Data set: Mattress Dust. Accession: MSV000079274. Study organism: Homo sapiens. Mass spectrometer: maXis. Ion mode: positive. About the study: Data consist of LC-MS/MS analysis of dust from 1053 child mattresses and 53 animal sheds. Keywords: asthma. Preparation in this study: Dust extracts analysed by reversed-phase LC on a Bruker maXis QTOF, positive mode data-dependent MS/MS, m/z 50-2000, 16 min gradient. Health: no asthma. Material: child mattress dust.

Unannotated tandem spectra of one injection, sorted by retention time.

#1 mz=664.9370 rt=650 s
  {117.096, 4}
  {133.085, 5}
  {144.075, 10}
  {166.088, 13}
  {177.111, 18}
  {188.099, 4}
  {210.119, 4}
  {333.190, 6}
  {377.207, 5}
  {421.236, 6}
  {463.243, 4}
  {612.361, 4}
  {620.409, 6}
  {620.907, 5}
  {664.937, 100}

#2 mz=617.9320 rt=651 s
  {102.068, 12}
  {133.085, 94}
  {134.088, 16}
  {144.076, 64}
  {146.091, 15}
  {166.088, 51}
  {177.110, 100}
  {188.100, 28}
  {210.115, 13}
  {221.135, 25}
  {333.186, 40}
  {375.194, 15}
  {377.212, 51}
  {399.272, 13}
  {421.234, 33}
  {569.312, 17}
  {613.339, 26}
  {615.440, 38}

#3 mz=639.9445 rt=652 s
  {102.067, 17}
  {117.089, 19}
  {133.086, 100}
  {144.076, 68}
  {155.098, 17}
  {166.088, 61}
  {177.111, 98}
  {178.114, 20}
  {188.100, 44}
  {210.112, 31}
  {221.137, 36}
  {333.186, 17}
  {377.209, 40}
  {421.237, 29}
  {441.305, 20}
  {485.343, 20}
  {513.379, 18}
  {613.338, 22}

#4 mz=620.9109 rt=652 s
  {122.064, 1}
  {133.086, 5}
  {144.075, 4}
  {166.089, 2}
  {177.111, 4}
  {188.098, 3}
  {199.091, 1}
  {221.135, 2}
  {333.187, 2}
  {377.209, 3}
  {399.264, 1}
  {421.238, 3}
  {455.334, 1}
  {525.282, 1}
  {529.367, 1}
  {569.308, 1}
  {613.342, 1}
  {620.910, 100}

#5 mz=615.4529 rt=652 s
  {102.068, 12}
  {117.092, 12}
  {124.081, 12}
  {133.085, 100}
  {144.076, 62}
  {155.097, 17}
  {166.089, 56}
  {177.110, 100}
  {188.100, 28}
  {199.123, 16}
  {210.114, 15}
  {221.137, 33}
  {265.161, 13}
  {309.188, 12}
  {333.184, 27}
  {377.212, 33}
  {421.239, 21}
  {613.341, 23}

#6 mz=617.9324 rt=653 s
  {133.086, 89}
  {134.089, 17}
  {144.075, 60}
  {166.088, 54}
  {177.110, 100}
  {178.112, 16}
  {188.100, 23}
  {210.112, 15}
  {221.137, 29}
  {333.187, 33}
  {377.212, 38}
  {419.224, 17}
  {421.238, 35}
  {471.324, 13}
  {485.340, 14}
  {515.357, 12}
  {613.344, 30}
  {615.444, 29}

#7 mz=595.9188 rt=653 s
  {102.069, 20}
  {133.086, 100}
  {134.090, 12}
  {144.076, 58}
  {166.089, 65}
  {177.111, 76}
  {188.102, 36}
  {210.114, 14}
  {221.135, 33}
  {232.126, 13}
  {289.156, 12}
  {333.186, 29}
  {377.211, 33}
  {421.236, 21}
  {471.326, 12}
  {525.292, 13}
  {529.370, 15}
  {569.308, 20}

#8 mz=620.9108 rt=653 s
  {133.086, 6}
  {144.077, 4}
  {166.087, 4}
  {177.111, 7}
  {188.102, 3}
  {210.115, 2}
  {221.133, 2}
  {333.189, 2}
  {377.212, 4}
  {378.212, 1}
  {419.227, 2}
  {421.241, 3}
  {441.324, 2}
  {463.253, 2}
  {499.359, 1}
  {613.341, 4}
  {619.202, 1}
  {620.911, 100}

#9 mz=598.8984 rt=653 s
  {131.070, 1}
  {133.086, 6}
  {134.090, 1}
  {144.075, 5}
  {166.088, 4}
  {177.109, 4}
  {188.102, 3}
  {210.111, 1}
  {221.135, 2}
  {222.140, 1}
  {289.160, 1}
  {333.186, 2}
  {375.194, 2}
  {377.211, 5}
  {378.214, 1}
  {421.238, 2}
  {457.309, 2}
  {598.898, 100}

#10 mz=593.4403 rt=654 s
  {124.080, 11}
  {133.086, 92}
  {144.076, 84}
  {155.098, 20}
  {166.087, 37}
  {177.110, 100}
  {188.101, 43}
  {210.113, 17}
  {221.136, 30}
  {331.173, 14}
  {333.185, 22}
  {377.213, 32}
  {419.218, 11}
  {421.240, 22}
  {481.250, 12}
  {485.342, 17}
  {525.276, 12}
  {569.312, 27}

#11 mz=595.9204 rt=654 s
  {102.069, 16}
  {117.089, 15}
  {133.086, 100}
  {144.076, 73}
  {166.089, 51}
  {177.110, 92}
  {178.113, 19}
  {188.101, 38}
  {199.094, 16}
  {210.113, 27}
  {221.135, 27}
  {289.160, 15}
  {333.188, 30}
  {377.212, 43}
  {419.223, 20}
  {421.236, 26}
  {507.281, 15}
  {569.310, 20}

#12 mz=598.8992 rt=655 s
  {133.087, 10}
  {144.077, 5}
  {166.089, 3}
  {177.110, 6}
  {178.114, 1}
  {188.101, 3}
  {199.095, 2}
  {210.115, 2}
  {221.137, 2}
  {289.165, 2}
  {333.186, 4}
  {334.191, 1}
  {377.212, 6}
  {419.221, 2}
  {421.239, 4}
  {569.319, 2}
  {598.898, 100}

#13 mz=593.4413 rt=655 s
  {117.090, 12}
  {124.081, 16}
  {133.085, 93}
  {144.075, 39}
  {155.096, 13}
  {166.089, 35}
  {177.111, 100}
  {188.100, 19}
  {221.133, 24}
  {243.151, 11}
  {265.165, 10}
  {333.188, 15}
  {377.210, 30}
  {419.227, 13}
  {421.238, 19}
  {441.310, 10}
  {479.248, 15}
  {569.309, 19}

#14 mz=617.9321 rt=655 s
  {124.077, 23}
  {133.085, 100}
  {134.089, 22}
  {144.076, 84}
  {166.088, 47}
  {177.108, 90}
  {188.098, 22}
  {221.135, 55}
  {333.183, 22}
  {377.210, 56}
  {471.332, 28}
  {615.434, 34}

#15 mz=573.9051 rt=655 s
  {133.085, 100}
  {134.091, 17}
  {144.076, 53}
  {155.099, 18}
  {166.088, 60}
  {177.111, 96}
  {188.102, 18}
  {210.114, 24}
  {221.137, 26}
  {265.162, 16}
  {289.162, 14}
  {333.187, 21}
  {377.215, 27}
  {419.221, 15}
  {421.245, 17}
  {471.330, 15}
  {569.312, 40}
  {571.415, 30}

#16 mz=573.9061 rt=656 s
  {124.080, 13}
  {133.086, 100}
  {144.076, 66}
  {166.088, 44}
  {177.110, 66}
  {188.099, 28}
  {199.091, 12}
  {199.123, 12}
  {221.137, 27}
  {331.171, 12}
  {333.187, 25}
  {375.196, 15}
  {377.211, 37}
  {391.189, 12}
  {421.238, 22}
  {485.346, 12}
  {525.285, 12}
  {569.313, 30}

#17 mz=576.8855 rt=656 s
  {133.086, 5}
  {134.089, 2}
  {144.076, 7}
  {145.074, 3}
  {166.088, 5}
  {177.109, 7}
  {188.101, 3}
  {210.110, 2}
  {221.134, 3}
  {333.188, 3}
  {334.198, 2}
  {377.212, 4}
  {441.318, 2}
  {465.262, 2}
  {525.288, 2}
  {569.306, 4}
  {570.318, 2}
  {576.884, 100}

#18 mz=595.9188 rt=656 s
  {124.082, 33}
  {133.086, 100}
  {144.077, 43}
  {155.101, 44}
  {166.089, 40}
  {169.191, 19}
  {177.112, 36}
  {178.111, 18}
  {188.101, 21}
  {221.136, 35}
  {289.158, 27}
  {377.212, 26}
  {421.236, 34}
  {457.301, 29}

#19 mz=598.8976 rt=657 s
  {133.086, 13}
  {144.075, 6}
  {166.089, 9}
  {177.111, 8}
  {188.101, 9}
  {221.134, 5}
  {421.242, 5}
  {569.312, 6}
  {598.896, 100}

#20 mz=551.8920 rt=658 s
  {133.086, 100}
  {144.076, 58}
  {166.089, 38}
  {177.110, 94}
  {178.114, 12}
  {188.101, 22}
  {221.137, 35}
  {261.128, 11}
  {289.158, 21}
  {333.184, 24}
  {375.194, 14}
  {377.211, 40}
  {419.224, 14}
  {421.237, 29}
  {463.250, 18}
  {481.257, 12}
  {525.284, 30}
  {543.385, 17}

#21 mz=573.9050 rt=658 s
  {102.069, 18}
  {124.081, 12}
  {133.086, 100}
  {144.075, 42}
  {166.088, 30}
  {177.110, 89}
  {178.113, 22}
  {188.101, 40}
  {221.134, 15}
  {289.161, 23}
  {333.184, 12}
  {334.184, 13}
  {375.196, 16}
  {377.211, 23}
  {421.241, 19}
  {427.296, 14}
  {569.316, 15}
  {571.411, 22}

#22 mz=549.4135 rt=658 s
  {102.068, 14}
  {124.080, 12}
  {133.086, 100}
  {144.076, 39}
  {146.092, 15}
  {155.096, 21}
  {166.088, 27}
  {177.110, 69}
  {188.101, 16}
  {221.134, 15}
  {289.159, 11}
  {309.184, 10}
  {333.186, 15}
  {377.214, 38}
  {421.236, 21}
  {441.316, 11}
  {507.281, 12}
  {525.286, 21}

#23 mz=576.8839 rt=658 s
  {131.068, 5}
  {133.085, 13}
  {134.091, 4}
  {144.074, 6}
  {166.085, 4}
  {221.137, 5}
  {377.208, 4}
  {513.384, 5}
  {569.316, 5}
  {576.883, 100}

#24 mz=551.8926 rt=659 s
  {102.067, 16}
  {124.079, 13}
  {133.086, 100}
  {144.076, 73}
  {155.097, 14}
  {166.088, 49}
  {177.110, 73}
  {188.099, 27}
  {221.137, 40}
  {289.164, 16}
  {333.188, 19}
  {377.213, 50}
  {378.214, 13}
  {419.220, 16}
  {421.240, 26}
  {481.258, 16}
  {507.279, 14}
  {525.278, 30}

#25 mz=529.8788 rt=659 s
  {102.068, 12}
  {124.080, 12}
  {133.086, 100}
  {144.074, 60}
  {166.088, 36}
  {177.111, 71}
  {188.102, 17}
  {210.111, 15}
  {221.136, 19}
  {333.188, 28}
  {377.212, 26}
  {391.190, 13}
  {413.288, 13}
  {419.225, 12}
  {421.233, 21}
  {481.256, 15}
  {525.288, 46}
  {526.303, 16}

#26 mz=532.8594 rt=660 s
  {133.086, 6}
  {134.093, 2}
  {144.076, 5}
  {166.090, 6}
  {177.110, 9}
  {178.116, 2}
  {188.101, 3}
  {265.159, 2}
  {333.186, 3}
  {334.189, 2}
  {377.212, 2}
  {378.209, 3}
  {421.231, 3}
  {422.240, 2}
  {481.253, 2}
  {525.288, 8}
  {526.289, 2}
  {532.857, 100}

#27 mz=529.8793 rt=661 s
  {133.085, 100}
  {144.075, 80}
  {166.088, 37}
  {177.110, 95}
  {188.101, 24}
  {199.095, 19}
  {221.137, 34}
  {333.185, 33}
  {347.172, 15}
  {375.203, 17}
  {377.214, 53}
  {378.211, 15}
  {419.218, 17}
  {421.236, 29}
  {481.259, 16}
  {485.346, 15}
  {525.287, 42}
  {527.401, 22}

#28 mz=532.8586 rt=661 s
  {133.088, 8}
  {144.075, 9}
  {166.087, 3}
  {167.089, 3}
  {177.111, 12}
  {178.111, 3}
  {221.134, 2}
  {289.159, 3}
  {331.170, 2}
  {334.190, 3}
  {377.210, 5}
  {378.220, 3}
  {421.238, 5}
  {441.331, 3}
  {471.324, 3}
  {481.256, 4}
  {525.285, 5}
  {532.857, 100}

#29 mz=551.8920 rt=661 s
  {133.084, 42}
  {144.075, 45}
  {166.088, 37}
  {177.112, 100}
  {221.135, 52}
  {265.162, 27}
  {333.185, 33}
  {377.210, 31}
  {421.242, 28}
  {525.288, 58}

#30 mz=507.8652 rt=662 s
  {131.071, 23}
  {133.086, 100}
  {144.076, 60}
  {146.091, 27}
  {166.088, 65}
  {177.111, 81}
  {210.112, 22}
  {221.136, 29}
  {265.157, 17}
  {289.158, 18}
  {333.184, 40}
  {334.188, 18}
  {377.214, 74}
  {419.219, 20}
  {421.235, 53}
  {437.228, 15}
  {481.258, 48}
  {499.363, 17}

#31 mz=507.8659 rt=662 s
  {102.069, 25}
  {124.079, 15}
  {131.068, 15}
  {133.085, 100}
  {144.076, 68}
  {166.089, 49}
  {177.110, 65}
  {188.100, 18}
  {221.135, 16}
  {333.185, 53}
  {377.214, 42}
  {419.221, 20}
  {421.236, 30}
  {427.299, 16}
  {457.320, 16}
  {465.260, 14}
  {481.254, 42}
  {485.337, 15}

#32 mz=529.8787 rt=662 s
  {133.085, 100}
  {144.077, 53}
  {146.090, 33}
  {159.097, 29}
  {166.087, 45}
  {177.111, 94}
  {188.099, 28}
  {221.136, 32}
  {289.155, 35}
  {333.190, 36}
  {377.213, 44}
  {421.231, 29}
  {481.265, 50}
  {513.388, 29}
  {515.358, 31}
  {523.262, 38}
  {525.284, 32}
  {527.388, 28}

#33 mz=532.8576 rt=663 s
  {133.083, 17}
  {177.112, 13}
  {377.206, 11}
  {532.857, 100}

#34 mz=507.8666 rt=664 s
  {133.085, 97}
  {144.077, 61}
  {177.111, 100}
  {221.137, 38}
  {333.183, 54}
  {375.198, 33}
  {421.242, 47}
  {481.261, 67}
  {482.267, 42}

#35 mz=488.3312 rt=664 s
  {144.075, 6}
  {177.112, 7}
  {481.259, 6}
  {482.251, 3}
  {488.330, 100}

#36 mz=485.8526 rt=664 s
  {133.087, 100}
  {144.075, 69}
  {166.085, 35}
  {177.114, 56}
  {289.164, 33}
  {437.242, 50}
  {481.260, 31}

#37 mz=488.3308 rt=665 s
  {133.089, 8}
  {177.113, 16}
  {421.231, 10}
  {481.258, 11}
  {488.328, 100}

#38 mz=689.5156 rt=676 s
  {689.514, 100}

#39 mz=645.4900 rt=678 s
  {645.488, 100}

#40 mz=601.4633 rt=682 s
  {601.463, 100}

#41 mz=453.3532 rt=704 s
  {393.332, 11}
  {394.335, 2}
  {453.353, 100}

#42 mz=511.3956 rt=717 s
  {393.332, 3}
  {394.333, 1}
  {451.374, 11}
  {452.377, 4}
  {453.382, 1}
  {511.396, 100}

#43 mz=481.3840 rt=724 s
  {480.434, 5}
  {481.383, 100}

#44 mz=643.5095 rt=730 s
  {641.492, 4}
  {643.510, 100}

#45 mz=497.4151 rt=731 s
  {242.213, 3}
  {250.247, 3}
  {270.238, 10}
  {298.271, 7}
  {311.287, 2}
  {497.415, 100}
